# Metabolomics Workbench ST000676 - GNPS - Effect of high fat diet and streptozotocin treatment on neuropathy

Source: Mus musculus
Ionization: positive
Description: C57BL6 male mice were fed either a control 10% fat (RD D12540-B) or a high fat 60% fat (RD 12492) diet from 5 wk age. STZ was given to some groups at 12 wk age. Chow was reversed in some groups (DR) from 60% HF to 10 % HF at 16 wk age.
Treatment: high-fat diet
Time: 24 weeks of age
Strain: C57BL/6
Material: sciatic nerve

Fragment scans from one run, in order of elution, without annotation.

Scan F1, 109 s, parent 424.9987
picco 408.3374 int. 57 / picco 407.3348 int. 31 / picco 240.1527 int. 46 / picco 239.1462 int. 100 / picco 195.1222 int. 7 / picco 133.0846 int. 27 / picco 89.0614 int. 20

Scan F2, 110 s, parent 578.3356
picco 578.3360 int. 100 / picco 518.2531 int. 92 / picco 491.2315 int. 4 / picco 475.2151 int. 5 / picco 457.2004 int. 76 / picco 435.1714 int. 4 / picco 88.1126 int. 15

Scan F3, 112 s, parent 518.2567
picco 518.2577 int. 81 / picco 475.2181 int. 13 / picco 459.2469 int. 86 / picco 457.1993 int. 100 / picco 321.2131 int. 4 / picco 313.2697 int. 8 / picco 192.9569 int. 4 / picco 104.1062 int. 8

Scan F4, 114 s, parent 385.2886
picco 385.2907 int. 100 / picco 368.3847 int. 2 / picco 368.3150 int. 2 / picco 367.3731 int. 2 / picco 367.3404 int. 2 / picco 350.2351 int. 1 / picco 344.2078 int. 1 / picco 325.2108 int. 12 / picco 303.1395 int. 6 / picco 228.1363 int. 1 / picco 227.1265 int. 1 / picco 199.1516 int. 1 / picco 165.0907 int. 1 / picco 109.0638 int. 1 / picco 88.1121 int. 1 / picco 59.0634 int. 3

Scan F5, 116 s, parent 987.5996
picco 987.6052 int. 100 / picco 508.2990 int. 20 / picco 480.3064 int. 33 / picco 462.2982 int. 4 / picco 367.2829 int. 13 / picco 339.2886 int. 4

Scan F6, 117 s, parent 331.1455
picco 331.1485 int. 10 / picco 314.1447 int. 10 / picco 313.1411 int. 4 / picco 313.1264 int. 6 / picco 237.1644 int. 4 / picco 235.1459 int. 100 / picco 223.1447 int. 7 / picco 220.1250 int. 55 / picco 205.0977 int. 6 / picco 150.0277 int. 5 / picco 149.0214 int. 4 / picco 91.0552 int. 5

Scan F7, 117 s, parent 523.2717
picco 523.2690 int. 99 / picco 521.6965 int. 8 / picco 505.3467 int. 44 / picco 340.2955 int. 5 / picco 185.0761 int. 27 / picco 184.0723 int. 100 / picco 124.9998 int. 6 / picco 105.1103 int. 6 / picco 104.1068 int. 20 / picco 59.0628 int. 16

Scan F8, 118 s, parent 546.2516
picco 546.2576 int. 100 / picco 544.5373 int. 1 / picco 518.2734 int. 3 / picco 518.2527 int. 10 / picco 511.3645 int. 2 / picco 503.2112 int. 10 / picco 487.3073 int. 2 / picco 487.2665 int. 16 / picco 486.2630 int. 5 / picco 475.2127 int. 2 / picco 457.1957 int. 9 / picco 444.2049 int. 2 / picco 367.2802 int. 2 / picco 339.2878 int. 2 / picco 321.2124 int. 4 / picco 179.9808 int. 3 / picco 161.9633 int. 1 / picco 104.1071 int. 1

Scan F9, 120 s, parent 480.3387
picco 462.2977 int. 34 / picco 419.2553 int. 6 / picco 339.2889 int. 100 / picco 308.2932 int. 9

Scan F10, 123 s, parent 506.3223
picco 489.2165 int. 100 / picco 433.1544 int. 52 / picco 377.0914 int. 93 / picco 321.0297 int. 30 / picco 147.0210 int. 7

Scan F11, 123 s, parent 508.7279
picco 368.2864 int. 7 / picco 367.2844 int. 100

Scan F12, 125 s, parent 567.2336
picco 567.2368 int. 100 / picco 526.2252 int. 2 / picco 525.2348 int. 3 / picco 507.2554 int. 2 / picco 446.1960 int. 2 / picco 423.2066 int. 1 / picco 104.1067 int. 1 / picco 59.0628 int. 15

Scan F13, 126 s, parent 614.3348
picco 614.3382 int. 96 / picco 597.4521 int. 9 / picco 554.3130 int. 9 / picco 532.3328 int. 100 / picco 473.2654 int. 33 / picco 451.2175 int. 22 / picco 415.2526 int. 17 / picco 177.1134 int. 4 / picco 133.0860 int. 5

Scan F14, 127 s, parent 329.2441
picco 329.2456 int. 100 / picco 312.3079 int. 1 / picco 312.2842 int. 1 / picco 312.2556 int. 2 / picco 311.2849 int. 1 / picco 252.9984 int. 6 / picco 251.0002 int. 2 / picco 219.2249 int. 1 / picco 176.9893 int. 3 / picco 174.9918 int. 7 / picco 98.9850 int. 13 / picco 80.9767 int. 1

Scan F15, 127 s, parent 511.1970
picco 511.1988 int. 57 / picco 493.3478 int. 54 / picco 492.3452 int. 4 / picco 455.1324 int. 18 / picco 328.2928 int. 6 / picco 185.0767 int. 27 / picco 184.0734 int. 100 / picco 125.0003 int. 5 / picco 105.1111 int. 6 / picco 104.1082 int. 23

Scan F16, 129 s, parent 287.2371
picco 287.2363 int. 100 / picco 270.2817 int. 6 / picco 270.2426 int. 38 / picco 270.2145 int. 20 / picco 270.1634 int. 12 / picco 269.2314 int. 45 / picco 252.1987 int. 6 / picco 245.1497 int. 37 / picco 234.2415 int. 8 / picco 227.0246 int. 16 / picco 203.1364 int. 54 / picco 185.1293 int. 10 / picco 175.0164 int. 9 / picco 163.1567 int. 9 / picco 145.0981 int. 6 / picco 142.1247 int. 6 / picco 88.1100 int. 10 / picco 59.0646 int. 10

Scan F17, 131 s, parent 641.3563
picco 641.3519 int. 100 / picco 531.2635 int. 8 / picco 301.1352 int. 2 / picco 153.1416 int. 5 / picco 111.0917 int. 49

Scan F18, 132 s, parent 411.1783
picco 411.1759 int. 100 / picco 353.1470 int. 3 / picco 351.2419 int. 2 / picco 351.2277 int. 8 / picco 351.2047 int. 3 / picco 323.3114 int. 3 / picco 322.3250 int. 3 / picco 310.1718 int. 32 / picco 296.1855 int. 10 / picco 277.1233 int. 2 / picco 277.1045 int. 5 / picco 261.1190 int. 5 / picco 243.0961 int. 3 / picco 215.0971 int. 2 / picco 151.0777 int. 2 / picco 133.0657 int. 43 / picco 105.0760 int. 3 / picco 89.0629 int. 3

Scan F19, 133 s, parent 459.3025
picco 459.3038 int. 100 / picco 442.3403 int. 3 / picco 442.2794 int. 1 / picco 441.2279 int. 2 / picco 441.2019 int. 8 / picco 424.3556 int. 1 / picco 424.3149 int. 1 / picco 399.3161 int. 6 / picco 399.2834 int. 2 / picco 377.2643 int. 2 / picco 339.2442 int. 3 / picco 339.2263 int. 1 / picco 321.2200 int. 2 / picco 301.2085 int. 4 / picco 301.1426 int. 5 / picco 295.1948 int. 2 / picco 279.2180 int. 11 / picco 203.0646 int. 2

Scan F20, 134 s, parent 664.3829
picco 664.3843 int. 100 / picco 647.3547 int. 58 / picco 647.2137 int. 3 / picco 604.3346 int. 2 / picco 549.4943 int. 7 / picco 535.2273 int. 10 / picco 527.3129 int. 4 / picco 517.2104 int. 4 / picco 132.1356 int. 3

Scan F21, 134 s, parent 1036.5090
picco 1036.5062 int. 78 / picco 780.4620 int. 5 / picco 548.2985 int. 50 / picco 547.2681 int. 6 / picco 531.2741 int. 100 / picco 506.3611 int. 17 / picco 397.2003 int. 7

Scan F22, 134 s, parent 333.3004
picco 316.2493 int. 25 / picco 315.9507 int. 12 / picco 315.2046 int. 37 / picco 284.2093 int. 12 / picco 256.2300 int. 6 / picco 186.1223 int. 14 / picco 176.9823 int. 9 / picco 151.0960 int. 100 / picco 151.0557 int. 4 / picco 149.0631 int. 8 / picco 135.1119 int. 16 / picco 98.9829 int. 5 / picco 89.0639 int. 13

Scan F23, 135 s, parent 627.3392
picco 627.3424 int. 100 / picco 610.2543 int. 17 / picco 554.2383 int. 2 / picco 415.2591 int. 2 / picco 371.2483 int. 4 / picco 349.2335 int. 3 / picco 302.3112 int. 3 / picco 301.1998 int. 2 / picco 301.1442 int. 12 / picco 184.0811 int. 2 / picco 97.0763 int. 25

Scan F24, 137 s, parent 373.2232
picco 356.3243 int. 9 / picco 356.2893 int. 56 / picco 356.1190 int. 26 / picco 355.2203 int. 11 / picco 338.3117 int. 12 / picco 338.2770 int. 21 / picco 313.3370 int. 24 / picco 295.1945 int. 100 / picco 284.2665 int. 28 / picco 283.2635 int. 15 / picco 264.2401 int. 33 / picco 263.2423 int. 15 / picco 246.2278 int. 25 / picco 245.2282 int. 12 / picco 176.1454 int. 6 / picco 109.0986 int. 6 / picco 95.0882 int. 7 / picco 59.0618 int. 6

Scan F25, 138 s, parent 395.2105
picco 378.3276 int. 100 / picco 377.3100 int. 6 / picco 377.2351 int. 10 / picco 377.1994 int. 7 / picco 377.1250 int. 8 / picco 354.2308 int. 18 / picco 354.1848 int. 9 / picco 335.1916 int. 5 / picco 335.1702 int. 5 / picco 313.2124 int. 6 / picco 313.1643 int. 15 / picco 295.1960 int. 40 / picco 196.1268 int. 33 / picco 195.1242 int. 63 / picco 177.1103 int. 6 / picco 151.0934 int. 5 / picco 133.0836 int. 12 / picco 89.0611 int. 12

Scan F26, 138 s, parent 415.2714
picco 355.2198 int. 26 / picco 313.2047 int. 6 / picco 295.1938 int. 100 / picco 119.0857 int. 13

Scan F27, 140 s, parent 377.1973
picco 377.1956 int. 99 / picco 336.2196 int. 14 / picco 317.1841 int. 10 / picco 313.2046 int. 6 / picco 295.1940 int. 100 / picco 261.0401 int. 8 / picco 256.9625 int. 26 / picco 217.0523 int. 6

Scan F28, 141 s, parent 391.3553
picco 279.1580 int. 7 / picco 167.0335 int. 13 / picco 149.0229 int. 100

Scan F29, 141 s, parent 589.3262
picco 589.3243 int. 100 / picco 587.5563 int. 1 / picco 587.4504 int. 1 / picco 531.2729 int. 1 / picco 311.2550 int. 10 / picco 59.0630 int. 11

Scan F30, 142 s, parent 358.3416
picco 358.3413 int. 36 / picco 341.0932 int. 100 / picco 313.1454 int. 6 / picco 256.9627 int. 27 / picco 59.0626 int. 27

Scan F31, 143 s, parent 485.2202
picco 485.2223 int. 100 / picco 429.1551 int. 35 / picco 427.3943 int. 4 / picco 373.0911 int. 5 / picco 365.2553 int. 2 / picco 361.1013 int. 4 / picco 344.3320 int. 2 / picco 342.3018 int. 2 / picco 335.1822 int. 2 / picco 324.3289 int. 3 / picco 297.1250 int. 3 / picco 279.1129 int. 7 / picco 271.2150 int. 2 / picco 223.0540 int. 11 / picco 215.1435 int. 2 / picco 151.0536 int. 2

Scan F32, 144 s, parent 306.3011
picco 306.2992 int. 38 / picco 289.2728 int. 100 / picco 219.1746 int. 11 / picco 171.1324 int. 4 / picco 107.0705 int. 80 / picco 89.0607 int. 34

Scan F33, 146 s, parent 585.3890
picco 585.3879 int. 47 / picco 568.4512 int. 32 / picco 372.2300 int. 100 / picco 371.2263 int. 92 / picco 327.1978 int. 5 / picco 221.1793 int. 6 / picco 221.1393 int. 5 / picco 220.1781 int. 14 / picco 219.1738 int. 15 / picco 178.1150 int. 6 / picco 177.1120 int. 17 / picco 134.0878 int. 7 / picco 133.0856 int. 30 / picco 89.0602 int. 13

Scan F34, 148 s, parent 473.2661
picco 473.2636 int. 100 / picco 471.7286 int. 1 / picco 414.2665 int. 2 / picco 413.2621 int. 3 / picco 413.0006 int. 1 / picco 334.3267 int. 1 / picco 322.2074 int. 1 / picco 301.1379 int. 2 / picco 151.0701 int. 1 / picco 59.0628 int. 13

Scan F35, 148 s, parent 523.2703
picco 523.2719 int. 100 / picco 521.6124 int. 1 / picco 463.2603 int. 1 / picco 463.2086 int. 2 / picco 463.1788 int. 4 / picco 463.1269 int. 2 / picco 403.2096 int. 19 / picco 380.1094 int. 3 / picco 331.1356 int. 1 / picco 235.1612 int. 3 / picco 185.0753 int. 2 / picco 184.0731 int. 5 / picco 88.1143 int. 1 / picco 59.0626 int. 12

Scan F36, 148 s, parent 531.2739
picco 531.2727 int. 100 / picco 411.1758 int. 7 / picco 397.1999 int. 9 / picco 307.1168 int. 4 / picco 279.1233 int. 2 / picco 263.1242 int. 5 / picco 235.1508 int. 2 / picco 133.0633 int. 6 / picco 119.0853 int. 34

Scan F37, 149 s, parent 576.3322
picco 576.3292 int. 100 / picco 531.2736 int. 59 / picco 411.1740 int. 4 / picco 397.2019 int. 14 / picco 307.1101 int. 4 / picco 281.1629 int. 4 / picco 280.1662 int. 4 / picco 279.1558 int. 5 / picco 263.1270 int. 8 / picco 235.1439 int. 4 / picco 205.0848 int. 3 / picco 133.0643 int. 7 / picco 119.0841 int. 21

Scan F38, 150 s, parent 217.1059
picco 217.1044 int. 100 / picco 199.1540 int. 4 / picco 199.0923 int. 4 / picco 182.1242 int. 2 / picco 182.0842 int. 4 / picco 175.1038 int. 3 / picco 173.0758 int. 6 / picco 158.0124 int. 20 / picco 157.0998 int. 2 / picco 157.0201 int. 9 / picco 156.9349 int. 1 / picco 155.0748 int. 8 / picco 98.9749 int. 26 / picco 74.9319 int. 2 / picco 71.0833 int. 1 / picco 59.0664 int. 3 / picco 59.0620 int. 1 / picco 54.9868 int. 3

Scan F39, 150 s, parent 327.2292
picco 327.2256 int. 100 / picco 310.2761 int. 2 / picco 310.2243 int. 1 / picco 309.2213 int. 1 / picco 286.1646 int. 1 / picco 282.2855 int. 1 / picco 251.0417 int. 2 / picco 250.9972 int. 11 / picco 233.0313 int. 2 / picco 229.1142 int. 1 / picco 228.0933 int. 1 / picco 215.0294 int. 4 / picco 199.1281 int. 1 / picco 174.9900 int. 11 / picco 153.0735 int. 2 / picco 152.0621 int. 4 / picco 98.9851 int. 16 / picco 62.0612 int. 1

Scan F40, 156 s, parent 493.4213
picco 493.4164 int. 100 / picco 476.2739 int. 1 / picco 461.3544 int. 1 / picco 451.1653 int. 1 / picco 434.2769 int. 4 / picco 433.2669 int. 1 / picco 433.1707 int. 3 / picco 433.1471 int. 3 / picco 377.0926 int. 3 / picco 215.1588 int. 1 / picco 215.1178 int. 1 / picco 163.0106 int. 1 / picco 149.0230 int. 1 / picco 125.0007 int. 1 / picco 103.1295 int. 2 / picco 102.1414 int. 1 / picco 102.1273 int. 2 / picco 59.0624 int. 11

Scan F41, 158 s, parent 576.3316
picco 576.3301 int. 76 / picco 531.2721 int. 100 / picco 411.1771 int. 7 / picco 397.1981 int. 12 / picco 307.1144 int. 4 / picco 263.1254 int. 10 / picco 133.0641 int. 6 / picco 119.0856 int. 27

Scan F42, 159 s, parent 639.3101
picco 639.3081 int. 100 / picco 622.3062 int. 3 / picco 583.2463 int. 37 / picco 582.2422 int. 11 / picco 527.1802 int. 10 / picco 526.1807 int. 4 / picco 394.0866 int. 2

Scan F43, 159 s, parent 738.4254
picco 738.4150 int. 100 / picco 659.2879 int. 1 / picco 637.3027 int. 21 / picco 581.2365 int. 6 / picco 102.1276 int. 18 / picco 102.0910 int. 2

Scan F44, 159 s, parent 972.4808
picco 972.4759 int. 36 / picco 654.3283 int. 39 / picco 638.3027 int. 10 / picco 637.3016 int. 100 / picco 581.2391 int. 12

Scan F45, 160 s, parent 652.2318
picco 652.2230 int. 7 / picco 644.3250 int. 5 / picco 643.3165 int. 10 / picco 635.2863 int. 100 / picco 579.2062 int. 15 / picco 184.0766 int. 7

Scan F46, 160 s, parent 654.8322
picco 638.3101 int. 56 / picco 637.3038 int. 100 / picco 582.2468 int. 15 / picco 581.2424 int. 63 / picco 525.1806 int. 19 / picco 469.1176 int. 4 / picco 393.0869 int. 6 / picco 337.0251 int. 7

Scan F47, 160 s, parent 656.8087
picco 656.8066 int. 23 / picco 654.3288 int. 10 / picco 640.3123 int. 11 / picco 639.3119 int. 100 / picco 638.3107 int. 5 / picco 637.3059 int. 59 / picco 583.2487 int. 38 / picco 582.2449 int. 9 / picco 581.2426 int. 18 / picco 527.1831 int. 7 / picco 526.1854 int. 4 / picco 525.1763 int. 4

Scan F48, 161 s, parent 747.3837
picco 747.3883 int. 100 / picco 686.7971 int. 2 / picco 659.2870 int. 3 / picco 656.7864 int. 5 / picco 649.5342 int. 4 / picco 649.5062 int. 3 / picco 649.4882 int. 4 / picco 111.0916 int. 46

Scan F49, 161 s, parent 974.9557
picco 974.9559 int. 100 / picco 966.4519 int. 5 / picco 660.2913 int. 4 / picco 659.2849 int. 72 / picco 654.3259 int. 26 / picco 639.3087 int. 5 / picco 638.3060 int. 11 / picco 637.3044 int. 100 / picco 581.2418 int. 11

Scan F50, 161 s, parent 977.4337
picco 977.4339 int. 100 / picco 660.2875 int. 7 / picco 659.2849 int. 86

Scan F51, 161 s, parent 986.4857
picco 986.4935 int. 40 / picco 683.3627 int. 6 / picco 682.3626 int. 100 / picco 677.2559 int. 9 / picco 676.2545 int. 15 / picco 675.2571 int. 6 / picco 661.3096 int. 5 / picco 660.2939 int. 13 / picco 659.2913 int. 11 / picco 654.3456 int. 11 / picco 654.3168 int. 13 / picco 638.3115 int. 4 / picco 637.3059 int. 78 / picco 581.2402 int. 11

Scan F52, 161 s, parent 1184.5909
picco 1184.5979 int. 65 / picco 654.3311 int. 4 / picco 637.3032 int. 11 / picco 548.2995 int. 13 / picco 531.2729 int. 100 / picco 397.1995 int. 5

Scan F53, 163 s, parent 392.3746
picco 392.3717 int. 100 / picco 310.2151 int. 5 / picco 280.1620 int. 6 / picco 279.1580 int. 10 / picco 205.0829 int. 4 / picco 168.0370 int. 6 / picco 167.0347 int. 11 / picco 151.0950 int. 8 / picco 150.0261 int. 45 / picco 149.0229 int. 93

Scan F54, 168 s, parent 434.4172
picco 434.4227 int. 56 / picco 417.3367 int. 19 / picco 417.2410 int. 41 / picco 417.2183 int. 90 / picco 417.1589 int. 38 / picco 399.3345 int. 46 / picco 399.3160 int. 19 / picco 399.2460 int. 19 / picco 378.0951 int. 42 / picco 377.0804 int. 18 / picco 353.3152 int. 26 / picco 351.1462 int. 17 / picco 322.0312 int. 28 / picco 227.1365 int. 23 / picco 120.0957 int. 17 / picco 120.0835 int. 20 / picco 119.0863 int. 17 / picco 88.1135 int. 100

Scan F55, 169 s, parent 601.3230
picco 601.3238 int. 100 / picco 584.4435 int. 5 / picco 584.3633 int. 7 / picco 541.2446 int. 2 / picco 541.2257 int. 5 / picco 540.9459 int. 6 / picco 416.2828 int. 4 / picco 416.2477 int. 2 / picco 415.2636 int. 7 / picco 415.2478 int. 19 / picco 305.2875 int. 5 / picco 133.0824 int. 5 / picco 71.0615 int. 44

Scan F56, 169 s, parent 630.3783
picco 630.3758 int. 100 / picco 531.2745 int. 53 / picco 397.2019 int. 8 / picco 119.0841 int. 7 / picco 100.1134 int. 13

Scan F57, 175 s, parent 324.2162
picco 324.2161 int. 100 / picco 307.2587 int. 3 / picco 289.1703 int. 5 / picco 279.1566 int. 59 / picco 279.0944 int. 4 / picco 242.2435 int. 3 / picco 223.1124 int. 3 / picco 205.0870 int. 32 / picco 149.0233 int. 70

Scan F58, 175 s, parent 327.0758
picco 327.0785 int. 100 / picco 310.2819 int. 3 / picco 310.2372 int. 3 / picco 309.2237 int. 3 / picco 251.0453 int. 8 / picco 251.0140 int. 3 / picco 250.9943 int. 12 / picco 233.0298 int. 8 / picco 228.0820 int. 2 / picco 215.0235 int. 9 / picco 174.9916 int. 19 / picco 153.0677 int. 3 / picco 152.0721 int. 3 / picco 152.0547 int. 4 / picco 151.0620 int. 4 / picco 98.9843 int. 25 / picco 59.0709 int. 2 / picco 59.0612 int. 3

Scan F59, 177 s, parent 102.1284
picco 102.1275 int. 60 / picco 60.0834 int. 15 / picco 60.0473 int. 100

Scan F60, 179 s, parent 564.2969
picco 564.2960 int. 47 / picco 504.2746 int. 100 / picco 461.2378 int. 6 / picco 443.2195 int. 55
